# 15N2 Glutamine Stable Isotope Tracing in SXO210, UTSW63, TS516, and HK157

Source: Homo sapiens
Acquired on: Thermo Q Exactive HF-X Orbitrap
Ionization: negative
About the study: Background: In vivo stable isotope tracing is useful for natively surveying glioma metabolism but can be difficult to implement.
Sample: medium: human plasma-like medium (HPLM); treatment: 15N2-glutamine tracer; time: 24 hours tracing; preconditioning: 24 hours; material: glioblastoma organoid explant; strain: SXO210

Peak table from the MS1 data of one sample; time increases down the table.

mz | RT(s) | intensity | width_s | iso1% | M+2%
152.939 | 227 | 6.6e4 | 8 | - | -
159.066 | 228 | 6.3e5 | 14 | - | -
92.928 | 228 | 1.5e5 | 26 | - | -
256.155 | 228 | 1.4e5 | 17 | - | -
330.919 | 228 | 1.1e5 | 23 | - | -
220.049 | 228 | 9.0e4 | 7 | - | -
233.155 | 228 | 7.5e4 | 28 | - | -
111.045 | 228 | 7.3e4 | 20 | - | -
242.961 | 228 | 6.6e4 | 12 | - | -
137.027 | 228 | 6.6e4 | 9 | - | -
121.054 | 228 | 4.8e4 | 10 | - | -
97.066 | 230 | 3.6e5 | 11 | - | -
72.009 | 230 | 9.4e4 | 81 | - | -
301.121 | 230 | 7.5e4 | 13 | - | -
127.002 | 230 | 7.0e4 | 17 | - | -
468.224 | 230 | 7.0e4 | 13 | - | -
241.108 | 230 | 5.4e4 | 9 | - | -
184.061 | 230 | 5.2e4 | 17 | - | -
258.921 | 231 | 2.8e5 | 111 | - | -
343.212 | 231 | 1.5e5 | 30 | - | -
365.164 | 231 | 1.2e5 | 13 | - | -
99.045 | 231 | 7.5e4 | 50 | - | -
113.952 | 231 | 7.3e4 | 13 | - | -
171.831 | 231 | 6.8e4 | 7 | - | -
196.900 | 231 | 6.5e4 | 16 | - | -
126.953 | 231 | 6.1e4 | 10 | - | -
134.926 | 231 | 5.9e4 | 22 | - | -
360.239 | 232 | 5.7e5 | 10 | 20 | -
371.059 | 232 | 2.6e5 | 15 | 37 | -
422.328 | 232 | 1.0e5 | 17 | - | -
125.024 | 232 | 6.4e4 | 79 | - | -
119.947 | 232 | 6.3e4 | 12 | - | -
159.030 | 232 | 5.3e4 | 10 | - | -
169.834 | 233 | 2.0e5 | 21 | - | -
467.220 | 233 | 1.7e5 | 28 | - | -
118.051 | 233 | 1.2e5 | 13 | - | -
174.056 | 233 | 6.5e4 | 7 | - | -
445.244 | 233 | 5.7e4 | 13 | - | -
139.040 | 233 | 5.0e4 | 62 | - | -
339.166 | 234 | 8.3e4 | 14 | - | -
228.205 | 234 | 4.1e4 | 37 | - | -
277.083 | 235 | 2.4e5 | 10 | - | -
122.072 | 235 | 1.3e5 | 19 | - | -
132.929 | 235 | 9.0e4 | 51 | - | -
351.148 | 235 | 5.7e4 | 5 | - | -
149.061 | 235 | 5.5e4 | 16 | - | -
217.108 | 235 | 4.0e4 | 9 | - | -
167.836 | 236 | 2.4e5 | 15 | - | -
83.025 | 236 | 2.4e5 | 5 | - | -
134.895 | 236 | 1.1e5 | 9 | - | -
441.224 | 236 | 7.0e4 | 69 | - | -
171.832 | 236 | 6.3e4 | 9 | - | -
124.003 | 236 | 6.2e4 | 9 | - | -
155.874 | 236 | 5.2e4 | 30 | - | -
450.359 | 236 | 4.3e4 | 13 | - | -
129.030 | 236 | 3.6e4 | 35 | - | -
147.029 | 236 | 3.6e4 | 15 | - | -
224.165 | 238 | 2.0e5 | 30 | - | -
229.039 | 238 | 6.0e4 | 9 | - | -
212.979 | 239 | 5.8e4 | 26 | - | -
213.041 | 239 | 4.4e4 | 17 | - | -
255.237 | 240 | 8.4e4 | 32 | - | -
258.171 | 240 | 6.6e4 | 10 | - | -
516.209 | 240 | 4.9e4 | 8 | - | -
257.601 | 240 | 4.1e4 | 8 | - | -
148.906 | 241 | 2.0e5 | 8 | - | -
329.197 | 241 | 6.9e4 | 12 | - | -
165.015 | 241 | 6.7e4 | 15 | - | -
301.217 | 241 | 4.1e4 | 13 | - | -
192.066 | 243 | 3.5e5 | 9 | - | -
159.103 | 243 | 2.0e5 | 13 | - | -
200.129 | 243 | 1.5e5 | 10 | - | -
185.112 | 243 | 8.6e4 | 94 | - | -
205.160 | 243 | 5.9e4 | 26 | - | -
170.101 | 243 | 5.5e4 | 59 | - | -
311.975 | 243 | 4.1e4 | 140 | - | -
116.072 | 243 | 4.0e4 | 23 | - | -
197.082 | 243 | 3.8e4 | 5 | - | -
130.931 | 245 | 1.7e5 | 65 | - | -
215.111 | 245 | 9.4e4 | 13 | - | -
154.051 | 245 | 3.9e4 | 7 | - | -
431.228 | 246 | 4.7e5 | 15 | 22 | -
295.140 | 246 | 8.4e4 | 9 | - | -
240.059 | 246 | 4.6e4 | 91 | - | -
158.082 | 247 | 9.8e4 | 20 | - | -
196.043 | 247 | 5.7e4 | 7 | - | -
241.056 | 248 | 3.8e4 | 42 | - | -
101.042 | 249 | 4.6e4 | 17 | - | -
164.980 | 250 | 7.0e4 | 37 | - | -
169.017 | 250 | 6.8e4 | 12 | - | -
133.050 | 250 | 5.3e4 | 13 | - | -
241.119 | 250 | 4.5e4 | 12 | - | -
171.030 | 250 | 3.8e4 | 9 | - | -
146.025 | 252 | 2.4e5 | 147 | - | -
147.030 | 252 | 5.3e4 | 15 | - | -
271.191 | 252 | 5.2e4 | 23 | - | -
209.045 | 252 | 4.6e4 | 8 | - | -
100.040 | 252 | 4.1e4 | 42 | - | -
271.228 | 252 | 3.7e4 | 20 | - | -
196.065 | 253 | 1.6e5 | 5 | - | -
232.924 | 253 | 1.0e5 | 6 | - | -
171.832 | 253 | 5.4e4 | 21 | - | -
105.019 | 253 | 5.4e4 | 5 | - | -
191.108 | 253 | 4.8e4 | 68 | - | -
190.054 | 254 | 6.0e4 | 12 | - | -
141.019 | 254 | 4.5e4 | 9 | - | -
119.002 | 254 | 4.4e4 | 65 | - | -
248.973 | 254 | 4.2e4 | 51 | - | -
420.170 | 254 | 3.6e4 | 19 | - | -
80.965 | 255 | 1.6e5 | 12 | - | -
154.014 | 255 | 6.1e4 | 148 | - | -
94.983 | 255 | 5.6e4 | 8 | - | -
164.985 | 256 | 5.3e4 | 20 | - | -
336.870 | 256 | 3.8e4 | 28 | - | -
106.041 | 257 | 3.8e5 | 10 | - | -
105.019 | 257 | 6.7e4 | 15 | - | -
124.004 | 257 | 5.6e4 | 17 | - | -
132.057 | 257 | 5.1e4 | 22 | - | -
176.038 | 259 | 4.3e4 | 15 | - | -
242.985 | 260 | 2.0e5 | 126 | - | -
196.065 | 260 | 1.6e5 | 13 | - | -
179.071 | 260 | 6.1e4 | 13 | - | -
200.174 | 260 | 4.1e4 | 21 | - | -
182.997 | 261 | 6.5e4 | 9 | - | -
211.097 | 261 | 5.7e4 | 27 | - | -
244.982 | 262 | 7.0e4 | 77 | - | -
124.004 | 262 | 6.1e4 | 20 | - | -
266.010 | 263 | 4.7e4 | 49 | - | -
182.931 | 263 | 4.4e4 | 16 | - | -
320.895 | 263 | 4.0e4 | 36 | - | -
130.059 | 263 | 4.0e4 | 34 | - | -
165.016 | 263 | 3.6e4 | 10 | - | -
146.046 | 266 | 8.4e4 | 17 | - | -
147.066 | 266 | 6.8e4 | 22 | - | -
147.030 | 266 | 5.8e4 | 12 | - | -
74.033 | 266 | 5.2e4 | 38 | - | -
297.047 | 266 | 4.2e4 | 24 | - | -
243.179 | 266 | 4.0e4 | 10 | - | -
117.056 | 267 | 2.2e5 | 47 | - | -
247.119 | 267 | 1.1e5 | 12 | - | -
285.271 | 267 | 4.1e4 | 38 | - | -
629.354 | 268 | 6.0e4 | 21 | - | -
220.936 | 268 | 4.8e4 | 36 | - | -
171.832 | 268 | 4.5e4 | 9 | - | -
280.903 | 268 | 4.3e4 | 86 | - | -
129.058 | 268 | 4.3e4 | 14 | - | -
83.025 | 269 | 4.1e5 | 10 | - | -
101.062 | 269 | 1.6e5 | 7 | - | -
151.007 | 269 | 9.8e4 | 14 | - | -
119.011 | 269 | 6.2e4 | 43 | - | -
101.042 | 269 | 6.0e4 | 46 | - | -
298.913 | 269 | 5.8e4 | 50 | - | -
84.009 | 269 | 5.4e4 | 38 | - | -
384.971 | 269 | 5.1e4 | 38 | - | -
241.072 | 269 | 4.0e4 | 23 | - | -
128.942 | 269 | 3.9e4 | 10 | - | -
154.966 | 269 | 3.6e4 | 108 | - | -
315.181 | 270 | 1.1e5 | 15 | - | -
416.022 | 270 | 3.8e4 | 115 | - | -
136.991 | 273 | 4.1e5 | 13 | - | -
147.030 | 273 | 7.6e4 | 13 | - | -
266.089 | 273 | 5.9e4 | 13 | - | -
141.019 | 273 | 4.2e4 | 8 | - | -
314.173 | 274 | 5.1e4 | 20 | - | -
106.041 | 275 | 2.7e5 | 6 | - | -
326.110 | 275 | 1.5e5 | 14 | - | -
309.101 | 275 | 1.0e5 | 12 | - | -
302.066 | 275 | 6.0e4 | 10 | - | -
119.059 | 275 | 5.5e4 | 29 | - | -
228.598 | 275 | 5.1e4 | 12 | - | -
232.924 | 277 | 3.0e5 | 6 | - | -
154.947 | 277 | 2.5e5 | 9 | - | -
417.213 | 277 | 1.8e5 | 15 | 25 | -
458.203 | 277 | 1.1e5 | 12 | - | -
292.891 | 277 | 1.0e5 | 8 | - | -
297.101 | 277 | 9.7e4 | 88 | - | -
251.114 | 277 | 6.7e4 | 9 | - | -
174.955 | 277 | 5.5e4 | 12 | - | -
396.026 | 277 | 4.2e4 | 79 | - | -
173.957 | 278 | 7.8e4 | 13 | - | -
94.979 | 278 | 6.7e4 | 12 | - | -
85.029 | 279 | 2.4e5 | 22 | - | -
259.921 | 279 | 5.9e4 | 58 | - | -
255.239 | 279 | 5.0e4 | 9 | - | -
141.019 | 279 | 3.9e4 | 20 | - | -
548.016 | 279 | 3.7e4 | 9 | - | -
196.065 | 281 | 1.6e5 | 19 | - | -
154.051 | 281 | 5.0e4 | 40 | - | -
174.828 | 281 | 3.9e4 | 50 | - | -
467.220 | 282 | 2.6e5 | 28 | 32 | -
148.061 | 282 | 1.8e5 | 26 | - | -
314.161 | 282 | 9.4e4 | 13 | - | -
157.126 | 282 | 3.6e4 | 51 | - | -
442.993 | 282 | 3.6e4 | 56 | - | -
119.059 | 283 | 7.6e4 | 28 | - | -
127.004 | 283 | 6.6e4 | 15 | - | -
208.095 | 283 | 3.6e4 | 6 | - | -
145.050 | 284 | 2.3e5 | 14 | - | -
164.986 | 284 | 4.0e4 | 10 | - | -
83.025 | 285 | 4.1e5 | 8 | - | -
